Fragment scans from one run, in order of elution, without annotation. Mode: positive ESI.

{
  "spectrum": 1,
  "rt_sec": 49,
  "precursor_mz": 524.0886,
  "mz": [85.030,98.973,158.998,163.060,170.997,182.078,182.998,185.020,201.003,201.016,243.021,261.018,261.031,261.049,282.017,444.041,444.069],
  "intensity": [9,5,3,8,6,7,11,9,10,2,15,7,13,5,17,7,100]
}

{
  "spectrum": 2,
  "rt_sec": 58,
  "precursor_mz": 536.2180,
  "mz": [73.048,163.058,221.071,281.049],
  "intensity": [4,33,19,100]
}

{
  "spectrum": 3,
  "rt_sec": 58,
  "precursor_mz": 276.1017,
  "mz": [54.036,58.068,59.077,59.993,83.992,86.010,93.044,98.007,98.027,111.002,141.012,145.008,166.998,168.115,185.008,200.087,201.095,244.072],
  "intensity": [7,14,5,7,23,9,6,9,24,13,66,15,12,12,8,100,9,53]
}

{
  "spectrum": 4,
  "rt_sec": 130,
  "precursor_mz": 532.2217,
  "mz": [43.057,71.051,97.026,109.027,109.035,111.043,127.038,155.073,159.070,197.079,215.094,229.107,247.120],
  "intensity": [7,21,10,7,2,2,12,5,10,21,18,2,100]
}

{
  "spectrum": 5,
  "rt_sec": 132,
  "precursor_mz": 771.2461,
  "mz": [225.025,455.104,753.232,771.248],
  "intensity": [2,13,17,100]
}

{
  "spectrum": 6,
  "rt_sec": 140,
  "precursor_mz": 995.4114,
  "mz": [127.041,145.048,159.063,177.077,353.155,385.167],
  "intensity": [23,3,3,100,36,8]
}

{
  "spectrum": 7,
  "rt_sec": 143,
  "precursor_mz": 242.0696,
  "mz": [84.962,98.975,109.101,120.997,139.005,141.957,155.001,196.065],
  "intensity": [72,9,10,15,16,6,6,100]
}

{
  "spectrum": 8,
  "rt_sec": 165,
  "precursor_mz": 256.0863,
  "mz": [45.035,55.936,55.984,56.969,71.950,72.937,81.958,84.963,97.993,100.077,109.994,113.964,120.995,132.992,135.012,137.029,140.919,165.016,173.020,191.042,192.080,193.052,206.046,208.057,208.064,210.078,210.095],
  "intensity": [5,19,4,9,12,6,3,21,10,7,2,4,2,9,13,24,17,14,2,11,10,10,10,21,16,100,14]
}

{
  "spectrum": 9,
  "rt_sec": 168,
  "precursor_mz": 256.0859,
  "mz": [56.966,80.967,84.963,89.061,91.057,96.986,97.990,108.996,132.999,133.092,135.011,137.024,140.915,147.012,152.033,153.025,154.052,165.032,166.055,182.048,191.024,191.037,192.076,194.050,208.061,210.081,214.914,256.087],
  "intensity": [1,5,11,1,1,3,10,2,2,11,15,26,5,7,12,3,7,2,4,4,6,11,3,6,17,100,10,22]
}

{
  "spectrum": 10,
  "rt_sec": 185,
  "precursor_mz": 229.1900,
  "mz": [46.068,56.965,57.036,66.985,67.058,81.032,84.961,93.071,136.926,168.096,169.084,199.064,211.119],
  "intensity": [100,26,15,4,38,17,42,5,28,25,25,7,7]
}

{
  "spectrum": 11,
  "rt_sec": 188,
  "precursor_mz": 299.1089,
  "mz": [43.020,73.048,84.964,95.083,140.915,195.059,213.075,216.926,248.987,253.148,265.023,267.010,267.031,281.044,299.111],
  "intensity": [2,11,6,13,4,5,60,19,16,11,8,5,5,55,100]
}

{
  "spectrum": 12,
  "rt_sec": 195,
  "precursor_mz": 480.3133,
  "mz": [87.047,394.288],
  "intensity": [100,16]
}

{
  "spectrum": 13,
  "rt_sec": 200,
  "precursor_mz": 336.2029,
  "mz": [46.067,74.929,80.048,81.966,84.960,95.086,101.061,107.087,209.114,240.100],
  "intensity": [100,13,7,4,41,4,43,12,6,12]
}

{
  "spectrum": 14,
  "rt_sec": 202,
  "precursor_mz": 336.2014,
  "mz": [46.069,80.052,84.962,101.058,215.932],
  "intensity": [100,19,5,32,8]
}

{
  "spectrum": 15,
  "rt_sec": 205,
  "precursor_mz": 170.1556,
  "mz": [41.042,43.057,44.015,55.056,66.022,68.984,69.077,86.993,92.054,93.058,96.991,110.010],
  "intensity": [6,2,13,12,16,100,22,6,13,6,13,36]
}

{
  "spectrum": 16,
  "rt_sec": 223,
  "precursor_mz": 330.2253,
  "mz": [43.062,80.049,84.963,89.061,91.056,93.071,95.047,95.091,98.985,102.123,105.065,107.049,107.086,121.062,123.120,131.087,133.093,137.095,168.926,213.105,227.066,277.210,294.235],
  "intensity": [2,100,5,1,7,4,5,5,31,3,7,11,1,7,3,2,2,5,4,8,2,10,9]
}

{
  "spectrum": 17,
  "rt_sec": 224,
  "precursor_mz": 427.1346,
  "mz": [98.976,124.993,147.045,170.996,182.989,211.068,213.076,267.095,281.050,363.202,409.078,427.134],
  "intensity": [5,4,1,6,7,12,7,8,6,2,7,100]
}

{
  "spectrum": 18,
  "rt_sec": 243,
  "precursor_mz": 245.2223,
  "mz": [46.069,55.936,72.940,79.053,81.074,87.046,95.087,113.963,128.951,165.127,185.942,200.155,200.169],
  "intensity": [81,18,54,25,18,4,4,100,68,15,16,17,11]
}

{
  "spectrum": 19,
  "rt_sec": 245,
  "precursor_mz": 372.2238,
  "mz": [46.073,73.047,74.049,86.097,98.984,133.089,173.075,199.188,210.080,211.093,249.983,250.972,250.985,251.975,259.209,266.024,266.998,267.999,268.990,282.002,282.048,291.189,327.092,327.189,337.187,354.165,356.069,357.067],
  "intensity": [7,50,16,27,7,13,11,12,8,8,9,13,9,25,16,24,43,100,7,9,14,10,15,8,8,11,79,8]
}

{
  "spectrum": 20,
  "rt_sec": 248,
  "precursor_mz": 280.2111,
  "mz": [41.043,46.068,57.072,58.076,65.043,66.042,80.024,80.049,80.057,94.042,121.027,122.031,149.023,150.026],
  "intensity": [5,70,10,2,7,2,4,2,2,4,11,5,99,100]
}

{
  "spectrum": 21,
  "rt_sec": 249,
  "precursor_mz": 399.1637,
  "mz": [79.053,183.138,200.167,209.076,211.061,299.103],
  "intensity": [25,38,100,92,21,98]
}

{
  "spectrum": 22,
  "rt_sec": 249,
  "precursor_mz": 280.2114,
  "mz": [41.043,42.051,46.069,57.071,58.075,65.039,66.045,72.937,80.049,81.056,83.084,93.033,94.038,97.102,100.929,101.062,117.933,121.029,122.033,142.980,143.086,149.024,150.027,178.052],
  "intensity": [1,2,38,5,3,3,3,1,3,1,1,5,3,1,1,2,1,11,9,1,3,100,87,1]
}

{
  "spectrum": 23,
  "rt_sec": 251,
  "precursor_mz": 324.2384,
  "mz": [41.043,46.067,84.959,91.056,95.090,97.066,101.061,102.069,105.076,132.066,149.020,187.106,289.177],
  "intensity": [3,100,8,5,2,5,4,2,14,8,42,5,6]
}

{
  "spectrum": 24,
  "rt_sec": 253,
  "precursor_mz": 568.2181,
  "mz": [126.029,137.059,149.061,149.095,161.061,162.067,177.050,184.090,185.097,187.074,193.090,205.131,211.142,215.072,231.102,289.088,307.097,311.126,321.119,339.124,340.188,491.161,515.326,524.181,524.218,524.261,551.188,551.221],
  "intensity": [4,8,4,2,4,2,17,1,34,8,3,6,3,24,1,8,100,17,16,73,4,9,9,2,78,7,7,2]
}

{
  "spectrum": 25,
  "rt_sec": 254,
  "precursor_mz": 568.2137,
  "mz": [93.073,123.042,126.022,149.069,177.051,177.059,184.088,185.098,215.068,296.107,307.097,307.123,311.127,325.111,339.120,339.142,524.217,568.207],
  "intensity": [3,3,9,2,7,2,18,46,6,5,31,2,12,6,63,13,100,27]
}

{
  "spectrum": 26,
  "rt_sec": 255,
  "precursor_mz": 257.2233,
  "mz": [44.052,46.040,46.068,79.051,84.961,91.059,93.071,95.085,99.040,99.087,107.086,159.114,159.123,177.128,195.140,212.160],
  "intensity": [5,5,100,6,32,20,66,13,7,55,18,9,17,18,10,10]
}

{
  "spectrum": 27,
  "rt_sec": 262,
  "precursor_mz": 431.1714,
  "mz": [82.035,93.070,105.069,107.049,131.050,147.048,147.981,161.062,163.075,187.115,193.085,208.111,215.072,289.089,307.076,307.098,307.115,321.108,339.129,413.140],
  "intensity": [3,6,20,10,11,16,8,8,25,13,100,9,23,16,17,17,11,6,12,26]
}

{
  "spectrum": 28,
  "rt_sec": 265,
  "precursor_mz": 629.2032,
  "mz": [311.048,461.131,479.128,479.153,614.182,629.208],
  "intensity": [5,15,10,4,6,100]
}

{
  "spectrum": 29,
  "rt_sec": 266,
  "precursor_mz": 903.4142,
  "mz": [86.096,731.834,820.318,838.353,880.941,881.398,885.874,885.924,894.857,894.892,894.937,895.384,895.407,895.446,903.406],
  "intensity": [8,13,19,9,15,5,39,15,5,100,29,44,5,5,15]
}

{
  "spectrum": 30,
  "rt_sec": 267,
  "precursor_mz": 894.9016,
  "mz": [72.083,86.095,197.127,213.170,838.374,858.893,880.924,885.892,886.412,894.893],
  "intensity": [2,9,3,4,6,6,9,15,3,100]
}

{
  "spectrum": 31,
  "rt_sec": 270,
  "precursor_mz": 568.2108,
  "mz": [80.052,126.025,177.057,178.066,184.091,185.097,219.072,229.083,229.121,238.190,277.084,311.129,311.155,325.120,339.122,340.137,353.243,395.104,465.129,465.147,515.281,524.220,524.270,550.186,568.205],
  "intensity": [2,3,3,1,29,27,2,2,2,2,3,16,2,3,33,8,4,3,3,14,2,100,4,2,32]
}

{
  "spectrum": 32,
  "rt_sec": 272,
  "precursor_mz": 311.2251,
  "mz": [56.964,67.056,80.056,81.075,85.065,87.042,105.075,119.086,121.100,122.104,149.025,187.077,255.060],
  "intensity": [9,5,11,27,11,17,24,20,7,7,7,16,100]
}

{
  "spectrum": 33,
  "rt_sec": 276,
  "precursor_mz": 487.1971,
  "mz": [81.070,105.072,147.040,149.062,161.060,163.040,173.056,175.038,183.109,203.106,217.089,219.068,219.099,221.117,221.131,239.073,311.053,339.074,383.143,385.116,393.128,411.140,443.280,451.190,469.063,469.170,469.212,487.192],
  "intensity": [3,3,13,5,13,10,10,17,5,10,15,2,11,8,4,4,3,8,5,3,20,100,5,14,4,14,8,92]
}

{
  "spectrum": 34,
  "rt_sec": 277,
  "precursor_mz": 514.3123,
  "mz": [86.098,97.066,127.077,151.076,236.163],
  "intensity": [7,2,3,6,100]
}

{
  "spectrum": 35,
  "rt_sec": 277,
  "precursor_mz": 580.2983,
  "mz": [46.064,46.069,69.032,301.135,345.141,367.135,580.305],
  "intensity": [9,5,29,36,77,13,100]
}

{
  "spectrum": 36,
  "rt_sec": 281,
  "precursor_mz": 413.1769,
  "mz": [209.080,213.079,223.098,307.096,309.122,313.118,313.133,413.173],
  "intensity": [15,9,25,11,11,4,4,100]
}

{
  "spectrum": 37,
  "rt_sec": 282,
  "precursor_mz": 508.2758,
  "mz": [46.068,155.070,173.083,291.140,377.180,402.113,491.313,508.274],
  "intensity": [18,8,4,16,21,5,3,100]
}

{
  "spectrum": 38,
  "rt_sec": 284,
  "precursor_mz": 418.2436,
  "mz": [46.068,77.041,80.049,111.046,123.115,129.069,354.093,365.214,365.230,401.173],
  "intensity": [100,21,16,6,26,13,44,23,23,24]
}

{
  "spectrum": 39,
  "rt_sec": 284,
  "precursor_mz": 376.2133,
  "mz": [46.067,79.056,98.982,105.068,117.073,151.038,217.051,256.066,272.054,272.073,275.047,284.054,286.089,299.052,300.053,303.038,312.052,315.096,318.067,328.049,342.066,343.075,345.068,346.065,360.076,361.073,361.085,361.103],
  "intensity": [9,3,4,6,8,7,6,12,10,10,26,7,7,24,52,44,26,7,100,7,14,56,22,40,42,7,24,7]
}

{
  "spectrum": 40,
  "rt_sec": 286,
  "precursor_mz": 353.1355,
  "mz": [91.057,273.197,353.132],
  "intensity": [4,44,100]
}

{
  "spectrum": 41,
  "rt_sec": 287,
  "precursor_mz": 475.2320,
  "mz": [121.064,133.074,137.062,149.059,151.071,151.080,165.022,177.059,177.100,189.056,191.033,203.106,205.126,233.083,247.093,281.076,297.082,327.086,341.094,345.098,383.146,439.209,439.228,457.225],
  "intensity": [7,3,17,5,5,1,1,5,4,4,2,27,32,11,1,5,6,76,5,54,100,10,4,14]
}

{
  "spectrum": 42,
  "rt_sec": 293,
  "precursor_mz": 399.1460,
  "mz": [73.065,91.062,105.068,121.105,161.093,198.086,223.105,223.154,237.060,269.079,279.087,299.098,312.065,315.092,327.089,353.138,367.101,367.120,381.127],
  "intensity": [3,3,4,8,4,19,5,5,21,23,23,12,24,55,100,39,7,33,40]
}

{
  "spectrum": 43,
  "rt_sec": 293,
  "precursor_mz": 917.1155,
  "mz": [838.013,838.091,870.075,870.122,881.227,882.061,882.085,882.125,900.066,900.106,900.133],
  "intensity": [10,20,45,10,10,63,38,5,100,46,26]
}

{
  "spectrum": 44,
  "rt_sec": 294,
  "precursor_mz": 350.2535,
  "mz": [46.068,107.047,133.065],
  "intensity": [100,68,38]
}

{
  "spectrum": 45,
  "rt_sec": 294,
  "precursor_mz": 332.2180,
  "mz": [67.059,79.054,80.049,81.070,91.055,107.085,109.099,123.111,149.134,179.136,243.209,279.230,314.150,332.221],
  "intensity": [12,5,7,10,7,4,2,7,15,11,6,43,14,100]
}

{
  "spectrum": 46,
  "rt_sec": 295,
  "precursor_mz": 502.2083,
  "mz": [93.072,161.057,191.071,233.088,341.142,391.120,409.114,409.135,449.219,467.163,467.247,467.285,484.246,485.176],
  "intensity": [6,7,13,26,14,11,10,100,16,4,17,4,17,42]
}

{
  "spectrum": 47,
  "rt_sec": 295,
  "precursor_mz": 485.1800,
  "mz": [147.043,161.059,161.069,233.077,321.106,322.062,363.115,409.134,432.189,449.235,467.122,467.174,485.184],
  "intensity": [26,24,6,33,13,9,18,100,5,5,21,10,85]
}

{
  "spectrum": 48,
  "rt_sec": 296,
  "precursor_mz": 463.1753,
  "mz": [168.089,463.173],
  "intensity": [3,100]
}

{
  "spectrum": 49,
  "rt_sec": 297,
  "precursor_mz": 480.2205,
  "mz": [130.043,131.046,147.043,153.060,162.073,179.071,202.216,311.092,343.107,343.121],
  "intensity": [12,3,10,7,7,4,23,100,30,10]
}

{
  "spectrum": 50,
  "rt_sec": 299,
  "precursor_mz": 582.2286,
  "mz": [137.062,149.132,165.091,167.084,177.057,245.077,307.096,325.141,339.113,353.137,354.145,356.220,399.142,399.156,511.281,538.235],
  "intensity": [11,5,7,5,7,6,13,33,12,39,2,17,5,3,6,100]
}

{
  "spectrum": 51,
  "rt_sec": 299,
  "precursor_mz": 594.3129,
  "mz": [46.070,69.034,125.095,151.115,155.071,173.083,184.072,187.094,247.143,259.116,273.131,282.057,355.072,356.073,463.205,463.236,576.317,577.338],
  "intensity": [33,22,20,11,55,17,60,36,56,43,58,45,100,33,76,57,42,42]
}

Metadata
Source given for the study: unidentified soil organisms
Instrument: TripleTOF 5600
Material: soil
Method: positive mode, TripleTOF 5600
Dataset: Nitrogen deposition soil samples
Tags: untargeted soil metabolomics
Accession: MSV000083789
